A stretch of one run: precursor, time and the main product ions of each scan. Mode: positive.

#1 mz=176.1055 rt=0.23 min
82.054  37
88.023  24
94.054  24
95.062  16
108.070  23
134.071  45
135.079  100
136.084  8
161.084  7
176.108  77

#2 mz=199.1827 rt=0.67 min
100.076  30
128.951  100
135.946  33
146.961  68
153.958  27
155.975  30
158.961  31
169.049  38
177.957  23
199.181  32

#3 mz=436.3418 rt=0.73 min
94.071  2
129.859  2
149.023  100
150.029  15
166.066  2
167.036  20
259.904  2
325.013  2
341.966  3

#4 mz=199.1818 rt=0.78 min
100.076  33
128.951  100
135.945  31
146.961  62
153.956  27
155.975  38
158.961  39
177.956  44
194.943  24
199.181  43

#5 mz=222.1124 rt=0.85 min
119.049  26
141.960  19
155.975  100
156.983  45
159.969  33
174.994  22
177.956  68
178.125  27
200.972  98
222.116  57

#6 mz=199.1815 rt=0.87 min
100.076  39
128.951  100
135.947  47
140.047  35
146.961  86
155.975  37
158.961  39
177.956  37
194.944  45
199.181  54

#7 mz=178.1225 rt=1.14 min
88.023  3
91.056  12
98.986  2
119.051  42
120.055  4
147.046  6
155.977  4
172.953  4
174.988  6
178.126  100

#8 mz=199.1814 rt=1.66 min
88.969  23
100.076  41
128.951  100
135.945  39
140.047  21
146.961  73
153.956  24
158.961  37
194.947  32
199.181  47

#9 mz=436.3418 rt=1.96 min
100.999  3
149.023  100
150.028  13
167.036  23
239.178  3
285.217  2
294.269  3
303.906  3
305.837  3
339.822  2

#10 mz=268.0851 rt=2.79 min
105.035  8
171.035  7
189.045  6
209.049  5
227.059  45
245.046  6
245.069  100
246.077  12
263.080  62
264.088  7

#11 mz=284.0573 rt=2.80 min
89.061  7
133.087  4
187.007  8
225.024  7
239.152  4
243.035  8
245.074  13
261.042  100
262.045  16
263.083  7

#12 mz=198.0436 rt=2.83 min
100.076  60
125.003  41
128.951  100
135.945  40
140.047  35
146.963  74
153.958  23
158.962  47
175.028  98
193.038  50

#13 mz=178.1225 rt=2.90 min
88.023  3
91.056  12
119.051  41
120.054  3
121.067  2
147.046  4
161.062  2
172.953  4
175.031  3
178.126  100

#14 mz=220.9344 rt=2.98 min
90.977  100
91.056  14
119.050  40
135.045  7
163.041  17
163.077  8
174.987  5
175.031  24
178.123  47
193.040  7

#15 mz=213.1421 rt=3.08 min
84.960  26
88.077  26
129.048  22
145.045  28
158.930  12
176.941  30
194.952  18
195.135  19
204.936  22
213.145  100

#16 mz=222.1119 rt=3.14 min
113.965  45
119.050  73
141.959  48
155.975  83
156.985  37
159.969  53
163.041  30
177.959  75
178.123  70
200.973  100

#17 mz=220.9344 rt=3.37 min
90.977  100
91.056  13
119.049  43
135.045  7
163.042  16
163.077  18
175.031  17
178.123  45
193.040  5

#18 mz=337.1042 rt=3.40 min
99.009  6
149.073  22
187.182  6
337.105  100

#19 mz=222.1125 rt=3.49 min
113.965  32
119.049  54
141.960  26
155.977  73
159.972  37
163.041  25
177.957  49
178.126  30
200.972  76
222.116  100

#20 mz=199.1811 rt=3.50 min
83.087  15
88.970  16
100.076  43
128.951  100
135.946  32
140.047  19
146.961  73
153.956  27
158.961  35
199.181  53

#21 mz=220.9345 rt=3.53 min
90.977  100
91.055  7
95.051  4
119.049  47
135.045  8
163.040  13
163.077  16
175.029  7
178.123  49
198.003  5

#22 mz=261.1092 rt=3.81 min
84.960  10
88.077  14
90.978  55
122.082  12
149.025  48
175.030  12
214.220  100
237.910  16

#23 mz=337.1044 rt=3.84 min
149.062  4
149.073  19
296.155  7
315.891  7
337.104  100

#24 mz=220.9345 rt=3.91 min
90.978  100
119.050  32
124.128  3
131.022  3
163.041  19
163.077  12
174.988  3
175.030  13
178.123  41
181.124  3

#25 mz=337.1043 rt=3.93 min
95.934  4
126.141  4
149.073  18
306.798  4
337.104  100

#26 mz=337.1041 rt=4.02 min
98.939  5
149.072  17
232.931  5
337.104  100

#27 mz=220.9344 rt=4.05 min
90.977  100
91.056  12
119.050  39
119.087  4
135.046  13
149.024  10
163.042  19
163.077  7
175.030  5
178.126  39

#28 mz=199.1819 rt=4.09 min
88.969  21
100.076  48
128.951  100
135.947  34
146.961  67
153.956  24
158.154  47
158.961  35
176.974  19
199.181  62

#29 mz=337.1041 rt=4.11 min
101.061  4
149.073  19
296.155  6
337.104  100

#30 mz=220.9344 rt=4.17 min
90.977  100
91.056  13
119.050  39
135.045  5
163.041  18
163.076  9
175.028  5
178.123  36
196.893  4
198.981  5

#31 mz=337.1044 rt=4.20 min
106.142  4
129.825  4
130.033  4
149.073  17
177.174  5
189.239  5
296.156  6
337.105  100

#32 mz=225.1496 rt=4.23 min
84.961  18
90.977  69
95.087  10
100.114  29
109.102  8
124.088  8
125.073  14
162.007  20
163.005  15
225.149  100

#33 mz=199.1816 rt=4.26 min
81.071  14
88.970  19
100.076  56
128.951  100
135.945  38
140.048  18
146.961  74
153.958  25
158.964  40
199.180  60

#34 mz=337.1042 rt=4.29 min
98.075  4
101.961  3
149.073  19
221.865  3
296.155  8
337.104  100

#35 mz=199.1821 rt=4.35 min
88.970  21
100.077  42
128.951  100
135.945  34
140.049  16
146.961  68
153.956  34
158.961  42
176.975  19
199.181  71

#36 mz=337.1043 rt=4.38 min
95.087  4
112.917  4
149.073  24
232.931  7
296.154  10
296.256  56
337.104  100

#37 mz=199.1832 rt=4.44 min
81.071  15
88.970  15
100.076  48
128.951  100
135.946  34
140.049  18
146.961  70
153.956  25
158.964  45
199.181  73

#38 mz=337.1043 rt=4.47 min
116.071  3
149.073  19
178.116  3
180.867  4
243.970  4
282.829  4
288.998  4
296.153  6
297.869  4
337.104  100

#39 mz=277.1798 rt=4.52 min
80.949  31
132.894  5
134.851  6
149.023  100
213.925  10
235.169  66
236.176  12

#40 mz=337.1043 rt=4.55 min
147.921  4
149.073  17
273.069  4
296.154  6
337.105  100

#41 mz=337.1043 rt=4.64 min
77.063  3
80.949  4
89.935  4
149.062  4
149.073  18
191.185  4
333.166  4
337.104  100

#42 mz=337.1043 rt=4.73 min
75.037  3
149.073  19
285.849  3
296.155  5
317.035  4
337.104  100

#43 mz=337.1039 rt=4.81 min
149.073  18
296.154  6
337.104  100

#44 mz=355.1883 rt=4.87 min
90.978  54
164.086  8
191.109  19
193.125  8
220.935  33
281.121  10
299.133  41
300.135  8
308.900  29
355.189  100

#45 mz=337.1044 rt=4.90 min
81.964  3
149.073  17
296.155  6
312.660  4
337.105  100

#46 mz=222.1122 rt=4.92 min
119.050  34
141.959  37
149.026  25
155.975  100
156.985  43
159.971  38
177.959  58
178.123  29
200.976  90
222.116  73

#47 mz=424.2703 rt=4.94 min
90.978  79
158.966  36
186.155  19
214.080  18
220.938  100
287.116  22
288.928  21

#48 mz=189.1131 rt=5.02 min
105.965  14
107.062  80
108.066  5
139.983  11
145.102  4
148.087  92
149.025  38
149.092  6
167.979  31
189.116  100

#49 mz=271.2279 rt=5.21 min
81.071  48
83.087  44
90.057  100
95.087  87
97.103  35
109.103  61
111.119  18
123.119  25
135.119  17
271.229  33

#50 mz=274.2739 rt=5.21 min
88.077  97
95.087  27
99.989  35
106.088  30
109.103  24
215.182  31
233.080  24
235.170  31
256.268  100
257.271  29

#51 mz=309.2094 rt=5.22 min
81.071  15
93.071  13
95.087  16
98.986  72
107.087  14
109.103  14
165.091  44
193.122  100
194.129  17
291.196  65

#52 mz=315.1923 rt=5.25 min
88.077  13
105.035  10
106.087  23
149.060  62
150.065  10
255.236  8
269.194  12
271.170  12
271.210  11
315.191  100

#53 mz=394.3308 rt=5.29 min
102.093  8
107.087  2
149.025  3
287.203  6
320.294  15
321.302  2
322.310  14
349.239  2
355.191  2
394.329  100

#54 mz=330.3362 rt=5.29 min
106.088  5
124.089  12
149.062  9
165.114  16
171.016  17
207.124  20
267.179  7
285.184  29
286.192  7
330.337  100

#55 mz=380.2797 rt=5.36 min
108.135  57
129.049  50
135.118  51
145.044  100
236.112  57
246.891  52
289.219  99
323.170  69
335.224  63
341.180  69

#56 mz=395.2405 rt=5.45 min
303.235  8
320.300  8
327.166  7
335.166  28
337.182  100
338.186  19
349.235  17
355.192  66
356.196  11
395.240  72

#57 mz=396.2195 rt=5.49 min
121.065  9
309.151  14
327.161  11
335.167  33
336.176  7
337.182  100
338.185  24
353.184  7
355.193  76
356.196  24

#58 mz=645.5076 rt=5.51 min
89.060  9
90.977  8
299.196  15
343.222  12
344.231  13
345.171  3
345.203  16
345.237  100
346.206  4
346.247  20

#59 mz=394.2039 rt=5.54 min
89.060  21
195.123  17
337.182  37
349.235  19
351.162  24
353.177  43
355.193  32
371.188  100
372.190  25
377.334  12

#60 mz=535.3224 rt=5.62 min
83.985  1
90.978  1
103.088  1
127.891  1
257.730  1
299.065  1
343.225  2
409.189  1
535.324  100

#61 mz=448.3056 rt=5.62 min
145.067  32
201.127  100
202.131  18
257.190  15
273.148  17
301.143  22
319.154  56
320.157  15
375.217  58
376.220  19

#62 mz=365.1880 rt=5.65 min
279.105  14
281.120  27
283.141  11
299.130  28
301.146  98
302.149  22
303.146  21
319.156  100
320.159  20
321.163  17

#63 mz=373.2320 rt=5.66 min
90.976  53
95.085  1
201.127  3
327.227  100
328.230  25
329.243  5
373.233  25

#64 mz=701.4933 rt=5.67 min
90.977  47
327.227  100
328.230  21
329.234  1
351.249  3
373.232  93
374.236  23
375.239  2

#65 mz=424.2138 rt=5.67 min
333.151  7
335.167  33
336.178  8
337.182  100
338.185  28
339.185  5
353.177  8
355.193  89
356.196  27
378.210  5

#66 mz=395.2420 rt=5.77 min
81.071  6
89.061  15
95.087  14
229.162  17
303.234  5
349.195  11
349.242  36
350.244  14
379.271  13
395.242  100

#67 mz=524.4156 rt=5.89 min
85.077  10
85.103  23
89.060  100
133.088  60
177.114  23
283.179  23
285.281  6
479.402  20
495.844  21
496.840  8

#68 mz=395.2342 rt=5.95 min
173.012  7
174.992  10
303.234  16
331.184  18
337.184  6
349.195  15
349.241  37
350.246  6
381.214  16
395.240  100

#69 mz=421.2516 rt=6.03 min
189.005  13
335.166  19
337.183  30
339.198  15
355.193  24
357.209  100
358.212  34
359.209  20
375.218  44
376.229  12

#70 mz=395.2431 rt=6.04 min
81.071  5
85.077  7
95.087  5
110.072  31
112.088  6
303.234  17
349.197  7
349.235  50
350.243  4
395.241  100

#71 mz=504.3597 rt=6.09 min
85.077  4
235.052  27
291.114  54
292.122  5
347.177  100
348.180  30
403.240  49
404.250  12
459.311  16
460.312  5

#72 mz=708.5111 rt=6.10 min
383.140  26
439.203  59
495.266  100
496.269  42
551.328  52
552.332  24
607.391  52
608.394  28
663.453  43
664.458  25

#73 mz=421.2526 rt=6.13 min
335.166  27
337.185  22
339.204  15
355.195  20
357.209  100
358.213  35
359.209  27
375.218  53
376.229  14
377.227  13

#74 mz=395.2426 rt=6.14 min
109.102  6
110.072  17
112.089  6
177.114  7
189.008  6
229.161  5
303.235  5
349.241  40
350.242  8
395.240  100

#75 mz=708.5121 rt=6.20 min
117.093  26
383.146  31
439.212  45
495.266  100
496.278  31
551.327  51
607.392  41
608.405  23
663.453  39
664.470  28

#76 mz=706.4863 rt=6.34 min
89.061  7
117.092  21
178.905  57
258.872  100
383.147  15
439.210  24
495.265  51
551.334  8
607.402  19
663.459  13

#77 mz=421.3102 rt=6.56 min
85.077  1
89.061  1
195.125  1
309.184  6
310.193  1
335.172  1
357.211  1
365.247  17
366.253  5
421.309  100

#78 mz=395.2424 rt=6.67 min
85.077  11
109.102  5
112.089  8
151.132  5
178.809  5
349.197  11
349.241  46
395.240  100

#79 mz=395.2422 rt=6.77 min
85.077  6
110.072  5
173.014  4
285.849  4
303.234  15
331.179  4
349.235  38
358.352  3
395.241  100

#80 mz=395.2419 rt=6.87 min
85.077  5
101.971  4
112.089  6
174.991  5
189.009  5
304.240  4
331.183  8
349.242  35
350.242  8
395.241  100

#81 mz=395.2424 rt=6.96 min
85.078  3
87.093  4
110.073  3
189.008  4
206.119  4
303.234  13
349.198  6
349.235  33
350.244  11
395.241  100

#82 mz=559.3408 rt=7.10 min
127.022  8
128.923  7
204.954  9
222.965  72
223.971  7
278.999  6
279.027  100
280.035  15
281.029  6
335.090  15

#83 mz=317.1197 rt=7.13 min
80.949  10
112.088  3
135.068  2
173.084  3
196.807  2
301.184  4
317.121  100

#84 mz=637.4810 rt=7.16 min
191.108  13
233.190  67
234.197  12
237.115  11
295.175  23
349.222  18
405.305  11
563.420  26
619.472  100
620.475  50

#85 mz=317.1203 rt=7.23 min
80.949  12
82.946  5
90.978  7
110.073  3
113.061  3
124.051  2
150.104  2
214.932  2
271.118  2
317.121  100

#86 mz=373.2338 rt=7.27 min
90.977  79
117.091  4
327.227  100
328.232  24
373.238  22

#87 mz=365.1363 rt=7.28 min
90.978  6
110.072  9
116.148  5
184.891  9
253.184  5
303.234  10
365.135  100

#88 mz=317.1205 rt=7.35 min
80.949  19
82.946  9
87.092  2
90.978  10
103.073  2
141.081  2
148.090  2
166.074  2
277.147  2
317.120  100

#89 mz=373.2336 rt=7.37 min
80.949  4
90.978  63
146.965  3
278.759  3
327.192  7
327.227  100
328.236  19
373.237  31

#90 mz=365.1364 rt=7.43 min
90.978  9
109.103  6
134.072  6
147.191  5
162.999  7
184.891  9
247.286  5
365.135  100

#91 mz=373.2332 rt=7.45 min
80.949  3
90.977  81
240.941  3
327.227  100
328.231  33
329.243  4
366.764  3
373.237  33

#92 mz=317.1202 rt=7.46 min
80.949  25
82.946  8
90.978  11
110.072  3
205.125  2
226.192  2
227.996  2
301.183  3
301.219  2
317.120  100

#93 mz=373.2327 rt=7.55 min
87.093  3
90.977  65
110.073  3
202.974  3
246.276  3
327.192  7
327.227  100
328.230  23
373.237  23

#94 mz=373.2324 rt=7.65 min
90.977  70
137.014  3
149.148  3
158.966  4
327.193  9
327.226  100
328.230  25
373.235  28

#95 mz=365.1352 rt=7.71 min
90.978  6
110.073  8
162.999  15
303.237  6
325.182  6
330.369  5
365.136  100

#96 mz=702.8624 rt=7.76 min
90.977  37
158.964  47
159.968  1
226.951  100
227.955  4
228.956  1
294.939  7
362.926  20
363.929  2
430.914  6

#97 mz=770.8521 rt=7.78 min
80.949  5
90.978  35
158.964  48
216.926  4
226.930  5
226.951  100
227.959  4
294.943  6
362.925  23
430.913  10

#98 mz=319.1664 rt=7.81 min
90.978  3
184.892  12
216.852  4
234.860  11
244.864  6
256.843  13
272.860  14
273.862  4
274.855  46
319.166  100

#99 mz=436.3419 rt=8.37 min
90.983  2
115.967  2
149.023  100
150.029  12
167.036  20
270.198  3

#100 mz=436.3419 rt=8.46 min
106.874  2
114.147  2
140.836  2
149.023  100
150.029  11
167.036  19
168.037  3

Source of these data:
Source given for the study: environmental samples
MS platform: Q Exactive
Preparation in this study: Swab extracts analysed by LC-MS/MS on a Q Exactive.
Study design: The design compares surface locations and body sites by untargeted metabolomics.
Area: Driver
Material: car surface swab
Dataset: MS Human habitat Group 3
MassIVE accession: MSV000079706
